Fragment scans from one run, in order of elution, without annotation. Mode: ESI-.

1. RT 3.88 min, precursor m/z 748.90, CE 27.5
ProductMz | 421.73 | 562.01 | 648.05 | 654.30 | 662.91 | 663.93 | 703.70 | 715.12 | 736.76 | 737.58
Int. | 5 | 4 | 10 | 6 | 100 | 16 | 3 | 13 | 6 | 7

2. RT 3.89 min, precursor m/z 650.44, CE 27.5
ProductMz | 606.68 | 614.46 | 618.68 | 622.63 | 628.58 | 631.14 | 631.87 | 632.69 | 634.16 | 634.91 | 635.74 | 637.21 | 638.21 | 638.89 | 639.79 | 640.77
Int. | 4 | 4 | 4 | 6 | 11 | 19 | 10 | 5 | 36 | 65 | 10 | 100 | 38 | 21 | 9 | 12

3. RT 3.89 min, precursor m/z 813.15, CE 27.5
ProductMz | 683.32 | 738.62 | 743.21 | 744.26 | 746.04 | 746.69 | 748.90 | 750.33 | 751.32 | 753.63 | 757.98 | 768.13 | 785.71 | 786.52 | 789.78 | 790.42 | 791.30 | 792.64 | 793.28 | 794.20 | 795.51 | 796.81 | 797.94 | 798.57 | 799.47 | 801.11 | 801.80 | 802.87
Int. | 6 | 19 | 5 | 7 | 11 | 9 | 11 | 52 | 9 | 28 | 11 | 6 | 10 | 9 | 8 | 7 | 7 | 5 | 23 | 59 | 7 | 77 | 28 | 30 | 6 | 100 | 7 | 6

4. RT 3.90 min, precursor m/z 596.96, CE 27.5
ProductMz | 423.45 | 556.30 | 559.11 | 563.58 | 573.92 | 577.85 | 578.48 | 580.52 | 581.40 | 584.83 | 585.87
Int. | 7 | 5 | 3 | 9 | 5 | 4 | 19 | 8 | 10 | 22 | 100

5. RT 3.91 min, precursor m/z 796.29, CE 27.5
ProductMz | 717.06 | 727.18 | 736.85 | 741.76 | 745.92 | 749.38 | 751.78 | 755.58 | 756.58 | 759.62 | 760.75 | 764.85 | 765.49 | 767.99 | 769.15 | 770.07 | 771.39 | 772.19 | 774.03 | 775.41 | 776.33 | 780.07 | 781.09 | 781.71 | 783.82 | 784.49 | 785.94 | 786.91
Int. | 16 | 11 | 8 | 14 | 5 | 6 | 18 | 81 | 15 | 24 | 5 | 9 | 73 | 5 | 10 | 14 | 31 | 11 | 17 | 53 | 22 | 95 | 39 | 51 | 15 | 6 | 100 | 11

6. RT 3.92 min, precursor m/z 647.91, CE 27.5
ProductMz | 429.36 | 592.49 | 602.37 | 604.36 | 606.73 | 607.33 | 609.80 | 614.48 | 618.11 | 628.09 | 629.19 | 630.19 | 631.09 | 631.77 | 632.68 | 635.71 | 636.62
Int. | 6 | 10 | 9 | 3 | 29 | 4 | 12 | 45 | 11 | 22 | 8 | 7 | 44 | 11 | 13 | 100 | 3

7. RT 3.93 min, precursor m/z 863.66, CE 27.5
ProductMz | 729.74 | 735.79 | 764.21 | 764.85 | 773.85 | 779.83 | 784.31 | 799.44 | 803.50 | 805.46 | 809.63 | 813.59 | 819.41 | 831.92 | 835.77 | 836.99 | 837.66 | 838.40 | 841.40 | 842.13 | 843.39 | 844.32 | 845.73 | 847.65 | 848.32 | 851.85 | 853.58 | 854.37
Int. | 3 | 4 | 9 | 6 | 8 | 7 | 5 | 13 | 15 | 5 | 32 | 6 | 9 | 6 | 8 | 4 | 32 | 29 | 11 | 55 | 33 | 32 | 7 | 100 | 56 | 14 | 75 | 7

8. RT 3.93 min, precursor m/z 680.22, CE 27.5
ProductMz | 423.48 | 661.60 | 668.70 | 669.40
Int. | 3 | 12 | 9 | 100

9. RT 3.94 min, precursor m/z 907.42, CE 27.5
ProductMz | 349.30 | 789.28 | 807.97 | 826.20 | 827.01 | 866.43 | 870.79 | 874.94 | 876.34 | 877.89 | 880.19 | 881.37 | 882.59 | 883.38 | 885.22 | 886.16 | 886.95 | 887.83 | 889.39 | 891.00 | 891.89 | 892.89 | 893.89 | 894.94 | 895.80 | 896.79 | 897.40 | 898.17
Int. | 13 | 5 | 5 | 5 | 5 | 8 | 9 | 9 | 15 | 5 | 7 | 8 | 35 | 16 | 14 | 27 | 24 | 20 | 7 | 85 | 100 | 48 | 7 | 16 | 9 | 46 | 88 | 9

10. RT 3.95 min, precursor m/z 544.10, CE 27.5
ProductMz | 523.29 | 529.19 | 530.26 | 531.89 | 534.39 | 535.11
Int. | 26 | 100 | 3 | 69 | 16 | 7

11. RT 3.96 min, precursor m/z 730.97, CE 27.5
ProductMz | 602.75 | 639.26 | 668.08 | 668.73 | 669.50 | 675.29 | 675.94 | 684.32 | 712.28 | 713.16 | 719.03 | 719.87 | 722.46
Int. | 3 | 4 | 32 | 20 | 4 | 23 | 100 | 4 | 6 | 4 | 21 | 5 | 5

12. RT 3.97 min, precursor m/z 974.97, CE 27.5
ProductMz | 349.29 | 836.69 | 841.96 | 842.91 | 856.18 | 876.20 | 891.45 | 930.91 | 940.65 | 942.95 | 949.11 | 952.89 | 953.74 | 954.90 | 955.69 | 956.64 | 957.53 | 958.51 | 959.13 | 960.01 | 962.76 | 963.63 | 964.76
Int. | 9 | 4 | 5 | 4 | 5 | 7 | 4 | 4 | 4 | 7 | 10 | 26 | 9 | 30 | 9 | 11 | 4 | 40 | 82 | 18 | 14 | 8 | 100

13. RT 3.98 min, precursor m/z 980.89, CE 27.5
ProductMz | 721.79 | 730.30 | 742.52 | 748.30 | 750.18 | 757.17 | 758.05 | 776.87 | 784.51 | 785.38 | 786.19 | 834.25 | 843.10 | 844.03 | 880.70 | 881.48 | 902.89 | 903.66 | 916.76 | 918.25 | 949.79 | 958.73 | 962.43 | 963.35 | 971.91
Int. | 19 | 5 | 10 | 7 | 17 | 100 | 17 | 6 | 14 | 81 | 48 | 7 | 15 | 9 | 24 | 12 | 6 | 3 | 5 | 4 | 6 | 4 | 6 | 10 | 9

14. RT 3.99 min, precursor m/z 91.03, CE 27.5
ProductMz | 58.93 | 70.98 | 89.01 | 90.98
Int. | 6 | 9 | 5 | 100

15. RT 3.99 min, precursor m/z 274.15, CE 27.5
ProductMz | 200.09 | 230.07 | 231.25
Int. | 6 | 100 | 11

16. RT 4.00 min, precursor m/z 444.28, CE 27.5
ProductMz | 127.92 | 145.97 | 181.07 | 194.03 | 224.98 | 271.19 | 304.29 | 312.27 | 314.22 | 315.34 | 316.38 | 338.11 | 356.32 | 382.18 | 383.20 | 399.09 | 400.35 | 401.26 | 425.20 | 426.26 | 427.19
Int. | 21 | 13 | 12 | 5 | 18 | 4 | 5 | 4 | 52 | 52 | 9 | 6 | 12 | 9 | 5 | 7 | 81 | 22 | 12 | 100 | 27

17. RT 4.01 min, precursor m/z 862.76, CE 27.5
ProductMz | 415.48 | 472.36 | 487.31 | 761.56 | 766.12 | 766.91 | 770.34 | 788.02 | 788.99 | 803.65 | 812.50 | 817.95 | 818.71 | 819.75 | 825.13 | 830.76 | 832.15 | 839.18 | 839.94 | 840.72 | 841.54 | 842.21 | 844.35 | 845.20 | 846.48 | 847.53 | 850.56 | 851.36
Int. | 3 | 6 | 18 | 3 | 24 | 13 | 4 | 22 | 6 | 9 | 19 | 41 | 100 | 3 | 5 | 4 | 5 | 27 | 12 | 20 | 6 | 5 | 10 | 28 | 7 | 8 | 26 | 6

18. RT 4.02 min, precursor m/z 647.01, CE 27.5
ProductMz | 487.43 | 602.64 | 609.14 | 609.76 | 613.64 | 614.35 | 624.93 | 631.52 | 633.29
Int. | 15 | 5 | 11 | 4 | 100 | 18 | 3 | 11 | 4

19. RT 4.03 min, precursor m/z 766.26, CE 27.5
ProductMz | 687.23 | 697.37 | 701.59 | 707.38 | 712.03 | 721.99 | 725.83 | 729.64 | 731.67 | 735.51 | 736.15 | 739.45 | 740.20 | 741.80 | 744.46 | 745.55 | 746.36 | 747.05 | 750.38 | 751.78 | 754.16 | 756.28 | 757.18
Int. | 9 | 16 | 5 | 7 | 7 | 6 | 48 | 11 | 6 | 36 | 22 | 4 | 6 | 69 | 6 | 31 | 17 | 4 | 28 | 100 | 5 | 79 | 4

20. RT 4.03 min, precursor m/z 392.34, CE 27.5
ProductMz | 317.28 | 318.32 | 374.22
Int. | 100 | 16 | 20

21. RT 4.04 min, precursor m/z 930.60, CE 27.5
ProductMz | 430.15 | 457.32 | 463.73 | 472.49 | 487.34 | 488.24 | 496.50 | 779.06 | 838.08 | 843.45 | 844.23 | 876.14 | 880.18 | 880.88 | 885.94 | 886.71 | 889.71 | 890.62 | 891.91 | 898.83 | 906.35 | 908.49 | 909.30 | 912.37 | 913.40 | 914.33 | 915.34 | 918.45
Int. | 5 | 5 | 6 | 7 | 16 | 6 | 5 | 5 | 12 | 14 | 6 | 12 | 25 | 6 | 100 | 28 | 36 | 23 | 10 | 4 | 9 | 16 | 8 | 38 | 28 | 11 | 11 | 30

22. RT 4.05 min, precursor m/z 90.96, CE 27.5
ProductMz | 59.03 | 70.97 | 89.02 | 90.91
Int. | 5 | 8 | 3 | 100

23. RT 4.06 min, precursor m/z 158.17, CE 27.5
ProductMz | 71.01 | 112.99 | 113.93 | 117.04 | 127.01 | 139.13 | 158.25
Int. | 1 | 1 | 1 | 1 | 1 | 1 | 100

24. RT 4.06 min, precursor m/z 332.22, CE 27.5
ProductMz | 120.04 | 167.17 | 211.06 | 245.04 | 246.14
Int. | 3 | 5 | 13 | 100 | 7

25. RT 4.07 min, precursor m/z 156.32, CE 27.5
ProductMz | 82.92 | 84.98 | 101.27 | 110.94 | 112.18 | 113.18 | 115.11 | 125.04 | 127.01 | 136.20 | 137.20 | 138.36
Int. | 13 | 18 | 21 | 100 | 81 | 26 | 16 | 22 | 80 | 31 | 90 | 29

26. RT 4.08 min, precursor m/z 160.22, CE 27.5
ProductMz | 159.08 | 160.08
Int. | 100 | 16

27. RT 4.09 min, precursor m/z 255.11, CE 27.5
ProductMz | 97.00 | 112.89 | 153.00 | 154.16 | 158.29 | 183.08 | 190.37 | 191.02 | 192.09 | 193.28 | 209.39 | 210.12 | 211.09 | 212.00 | 222.89 | 236.10 | 237.05 | 238.10 | 255.26
Int. | 4 | 4 | 6 | 7 | 6 | 16 | 4 | 20 | 5 | 13 | 14 | 100 | 42 | 6 | 9 | 6 | 41 | 7 | 30

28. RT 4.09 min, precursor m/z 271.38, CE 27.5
ProductMz | 209.08 | 210.24 | 253.14 | 254.23
Int. | 76 | 13 | 100 | 16

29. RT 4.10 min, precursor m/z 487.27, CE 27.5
ProductMz | 266.08 | 271.03 | 325.22 | 382.65 | 412.58 | 429.51 | 442.36 | 445.47 | 448.05 | 452.33 | 454.16 | 454.83 | 467.91 | 469.29 | 470.56
Int. | 3 | 3 | 4 | 5 | 5 | 5 | 4 | 5 | 3 | 3 | 3 | 5 | 4 | 100 | 4

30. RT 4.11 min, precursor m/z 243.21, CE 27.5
ProductMz | 78.84
Int. | 100

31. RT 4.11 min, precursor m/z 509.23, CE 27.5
ProductMz | 389.36 | 390.37 | 473.25 | 474.29 | 491.21 | 492.38
Int. | 34 | 8 | 11 | 5 | 100 | 29

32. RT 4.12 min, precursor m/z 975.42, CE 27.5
ProductMz | 487.24 | 567.28
Int. | 100 | 38

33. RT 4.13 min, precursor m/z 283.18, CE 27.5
ProductMz | 221.22 | 222.28 | 265.15 | 266.23
Int. | 100 | 11 | 63 | 10

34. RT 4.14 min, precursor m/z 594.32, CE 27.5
ProductMz | 496.27 | 497.40 | 514.28 | 515.29 | 576.20 | 577.26
Int. | 57 | 17 | 34 | 12 | 100 | 29

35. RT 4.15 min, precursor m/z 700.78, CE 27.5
ProductMz | 675.88 | 676.49 | 679.98 | 680.79 | 685.86 | 686.62 | 690.32
Int. | 70 | 22 | 16 | 6 | 100 | 54 | 4

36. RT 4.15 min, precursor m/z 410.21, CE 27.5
ProductMz | 128.02 | 281.12 | 282.24 | 366.33 | 392.22 | 393.26
Int. | 20 | 93 | 11 | 10 | 100 | 15

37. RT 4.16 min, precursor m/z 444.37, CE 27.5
ProductMz | 127.88 | 145.99 | 271.13 | 272.28 | 314.40 | 315.22 | 316.16 | 354.35 | 382.20 | 400.25 | 401.32 | 426.14 | 427.30
Int. | 27 | 31 | 20 | 3 | 23 | 55 | 9 | 8 | 7 | 55 | 15 | 100 | 25

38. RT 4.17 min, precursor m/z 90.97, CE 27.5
ProductMz | 58.96 | 70.92 | 88.96 | 90.93
Int. | 6 | 8 | 2 | 100

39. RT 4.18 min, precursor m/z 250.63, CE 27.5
ProductMz | 78.93 | 96.95 | 136.95 | 176.59 | 178.89 | 187.22 | 189.24 | 205.19 | 206.22 | 207.02 | 219.05 | 220.34 | 221.28 | 223.15 | 233.08 | 235.21 | 250.24
Int. | 15 | 100 | 12 | 3 | 6 | 5 | 7 | 19 | 5 | 17 | 5 | 5 | 4 | 5 | 7 | 10 | 3

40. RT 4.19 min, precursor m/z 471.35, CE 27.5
ProductMz | 339.27 | 352.31 | 353.32 | 356.30 | 357.38 | 378.17 | 396.34 | 397.37 | 409.25 | 410.41 | 414.44 | 427.30 | 428.30 | 453.27 | 454.38
Int. | 11 | 47 | 9 | 31 | 9 | 4 | 100 | 21 | 57 | 12 | 12 | 46 | 14 | 32 | 11

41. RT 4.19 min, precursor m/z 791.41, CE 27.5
ProductMz | 766.27 | 766.89 | 770.45 | 771.10 | 775.49 | 776.50 | 777.14
Int. | 12 | 100 | 4 | 4 | 3 | 25 | 16

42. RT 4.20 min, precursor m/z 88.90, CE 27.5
ProductMz | 88.10 | 88.93
Int. | 9 | 100

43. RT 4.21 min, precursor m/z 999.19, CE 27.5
ProductMz | 472.40 | 506.76 | 528.30 | 538.40 | 659.54 | 661.10 | 667.54 | 702.35 | 718.46 | 729.91 | 776.06 | 823.46 | 830.23 | 837.15 | 862.12 | 876.86 | 888.57 | 897.80 | 923.06 | 936.47 | 937.72 | 945.67 | 955.27 | 963.29 | 979.72 | 981.22 | 982.44 | 983.38
Int. | 14 | 25 | 15 | 10 | 15 | 11 | 31 | 9 | 20 | 51 | 12 | 17 | 21 | 11 | 24 | 15 | 41 | 14 | 11 | 15 | 29 | 9 | 51 | 28 | 16 | 40 | 100 | 9

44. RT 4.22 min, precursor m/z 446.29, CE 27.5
ProductMz | 127.97 | 146.01 | 255.19 | 273.21 | 274.31 | 317.16 | 384.21 | 401.55 | 402.27 | 403.34 | 428.15 | 429.23
Int. | 22 | 8 | 4 | 22 | 5 | 13 | 5 | 8 | 42 | 16 | 100 | 24

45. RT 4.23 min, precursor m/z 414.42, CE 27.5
ProductMz | 277.23 | 321.28 | 339.30 | 340.38 | 352.23 | 353.30 | 354.95 | 357.34 | 370.29 | 371.30 | 378.34 | 396.29 | 397.34
Int. | 10 | 12 | 74 | 19 | 55 | 14 | 4 | 9 | 44 | 12 | 3 | 100 | 31

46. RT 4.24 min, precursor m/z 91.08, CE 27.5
ProductMz | 59.01 | 71.02 | 89.10 | 90.84
Int. | 5 | 5 | 4 | 100

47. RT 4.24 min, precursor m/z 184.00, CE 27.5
ProductMz | 69.00 | 88.99 | 101.08 | 108.97 | 111.17 | 112.10 | 121.00 | 124.90 | 135.75 | 138.97 | 141.00 | 150.92 | 152.08 | 153.10 | 154.83 | 157.13 | 164.90
Int. | 8 | 43 | 3 | 4 | 4 | 4 | 5 | 5 | 4 | 100 | 7 | 6 | 3 | 9 | 29 | 4 | 19

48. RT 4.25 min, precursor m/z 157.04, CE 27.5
ProductMz | 71.02 | 94.91 | 108.94 | 113.14 | 125.11 | 138.00 | 138.97 | 157.01
Int. | 1 | 1 | 1 | 6 | 1 | 1 | 5 | 100

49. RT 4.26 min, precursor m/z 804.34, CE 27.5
ProductMz | 725.28 | 729.60 | 734.83 | 735.54 | 744.95 | 749.75 | 757.52 | 758.89 | 759.62 | 763.24 | 763.88 | 767.27 | 769.40 | 773.20 | 773.83 | 777.82 | 779.50 | 780.42 | 781.80 | 783.37 | 784.27 | 788.12 | 789.24 | 789.91 | 790.73 | 791.94 | 792.69 | 794.06
Int. | 15 | 3 | 5 | 7 | 8 | 8 | 4 | 3 | 7 | 32 | 22 | 7 | 12 | 42 | 35 | 12 | 97 | 17 | 5 | 40 | 32 | 26 | 100 | 51 | 6 | 4 | 4 | 73

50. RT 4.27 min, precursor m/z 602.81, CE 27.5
ProductMz | 591.83
Int. | 100

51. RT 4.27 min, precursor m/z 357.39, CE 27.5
ProductMz | 277.22 | 278.28 | 295.02 | 321.24 | 322.30 | 339.29 | 340.28
Int. | 18 | 4 | 3 | 22 | 4 | 100 | 24

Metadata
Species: Rattus norvegicus
MS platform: Thermo Q Exactive Orbitrap
Method: negative mode, reversed phase C18-PFP
Material: brain tissue
This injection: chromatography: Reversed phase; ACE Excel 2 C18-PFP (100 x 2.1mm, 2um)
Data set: Cocaine administration and withdrawal
Repository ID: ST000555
